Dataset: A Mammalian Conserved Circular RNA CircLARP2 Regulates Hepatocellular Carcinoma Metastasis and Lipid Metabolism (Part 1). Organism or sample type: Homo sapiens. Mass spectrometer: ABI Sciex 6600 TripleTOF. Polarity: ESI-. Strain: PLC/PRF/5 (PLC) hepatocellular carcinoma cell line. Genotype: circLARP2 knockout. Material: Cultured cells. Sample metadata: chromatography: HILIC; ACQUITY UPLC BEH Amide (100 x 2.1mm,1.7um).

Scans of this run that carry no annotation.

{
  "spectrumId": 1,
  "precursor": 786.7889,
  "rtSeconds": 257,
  "mzs": [130.087, 156.991, 228.061, 229.071, 254.965, 294.905, 296.899, 326.042, 352.939, 392.880, 394.885, 424.012, 490.856, 492.853, 493.855, 588.828, 590.827],
  "intensities": [63, 213, 999, 29, 38, 29, 38, 245, 48, 345, 359, 237, 327, 516, 38, 87, 171]
}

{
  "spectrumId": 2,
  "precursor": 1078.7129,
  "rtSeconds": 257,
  "mzs": [156.991, 392.883, 394.868, 490.849, 492.838, 492.863, 588.831, 686.812, 687.822, 724.800, 784.786, 785.771, 785.794, 822.748, 822.776, 882.757, 883.759, 883.797],
  "intensities": [48, 48, 36, 63, 24, 36, 334, 712, 36, 48, 999, 60, 60, 36, 48, 535, 60, 36]
}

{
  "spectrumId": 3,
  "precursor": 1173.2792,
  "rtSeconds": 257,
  "mzs": [156.998, 352.939, 450.921, 450.939, 521.995, 548.892, 619.960, 621.970, 646.863, 646.906, 717.973, 719.962, 744.850, 784.798, 815.918, 940.788, 1011.858, 1015.728],
  "intensities": [420, 929, 999, 420, 559, 559, 420, 420, 420, 420, 420, 420, 420, 420, 559, 420, 420, 420]
}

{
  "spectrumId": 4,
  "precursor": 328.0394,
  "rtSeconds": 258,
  "mzs": [59.015, 130.090, 131.092, 132.093],
  "intensities": [59, 999, 36, 36]
}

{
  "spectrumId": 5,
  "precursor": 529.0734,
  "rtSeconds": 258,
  "mzs": [59.014, 130.086, 131.092, 132.090, 134.938, 136.941, 156.989, 164.069, 228.064, 236.076, 262.043, 333.098, 333.118],
  "intensities": [75, 999, 25, 25, 50, 25, 25, 576, 75, 25, 25, 25, 408]
}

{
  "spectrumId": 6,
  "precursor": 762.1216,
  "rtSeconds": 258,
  "mzs": [130.086, 134.949, 156.986, 158.987, 164.071, 228.060, 230.065, 299.097, 299.134, 333.121, 370.836, 370.847, 394.874, 397.111, 465.949, 468.196, 468.804, 566.168],
  "intensities": [291, 146, 73, 73, 219, 291, 73, 73, 999, 219, 219, 73, 146, 146, 146, 146, 146, 146]
}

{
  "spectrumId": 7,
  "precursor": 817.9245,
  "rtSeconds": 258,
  "mzs": [130.089, 156.989, 228.064, 230.059, 254.961, 326.040, 328.039, 328.905, 352.944, 354.948, 424.021, 426.012, 426.868, 463.946, 521.996, 524.001, 561.933, 659.898],
  "intensities": [75, 407, 999, 92, 155, 296, 102, 88, 294, 194, 548, 462, 118, 150, 312, 219, 150, 64]
}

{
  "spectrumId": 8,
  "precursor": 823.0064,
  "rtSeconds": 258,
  "mzs": [130.092, 132.943, 134.944, 156.991, 158.998, 228.064, 230.059, 254.974, 326.040, 330.893, 333.121, 352.947, 424.030, 426.009, 426.026, 430.860, 523.979, 529.073],
  "intensities": [96, 96, 96, 409, 96, 999, 144, 192, 310, 240, 192, 192, 332, 144, 192, 144, 144, 192]
}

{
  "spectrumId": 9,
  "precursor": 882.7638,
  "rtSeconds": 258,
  "mzs": [156.988, 326.042, 330.909, 333.116, 392.889, 424.010, 490.856, 529.066, 588.777, 588.825, 589.828, 686.813, 687.819],
  "intensities": [35, 23, 23, 23, 183, 46, 645, 23, 22, 999, 46, 237, 23]
}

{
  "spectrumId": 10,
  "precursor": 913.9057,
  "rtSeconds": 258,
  "mzs": [130.084, 156.989, 228.062, 254.972, 326.045, 352.939, 392.883, 424.013, 425.006, 450.912, 490.850, 521.993, 522.995, 523.008, 548.886, 588.842, 619.968, 717.955],
  "intensities": [29, 184, 320, 48, 163, 407, 39, 999, 29, 214, 48, 813, 48, 39, 39, 39, 369, 48]
}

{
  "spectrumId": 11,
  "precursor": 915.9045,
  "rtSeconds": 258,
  "mzs": [156.993, 228.064, 230.071, 326.042, 328.895, 352.942, 354.938, 424.019, 426.023, 426.882, 450.921, 452.917, 521.990, 523.988, 524.844, 619.982, 621.977, 659.916],
  "intensities": [310, 535, 85, 416, 120, 319, 215, 999, 503, 123, 278, 165, 678, 506, 145, 218, 248, 144]
}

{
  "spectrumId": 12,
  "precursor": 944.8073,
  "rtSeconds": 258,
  "mzs": [156.988, 228.060, 254.972, 352.942, 354.940, 424.016, 426.003, 450.918, 452.926, 454.899, 454.920, 522.006, 548.903, 550.890, 552.890, 648.870, 650.866, 688.821],
  "intensities": [410, 202, 151, 528, 655, 263, 202, 882, 999, 202, 562, 252, 252, 611, 202, 472, 202, 202]
}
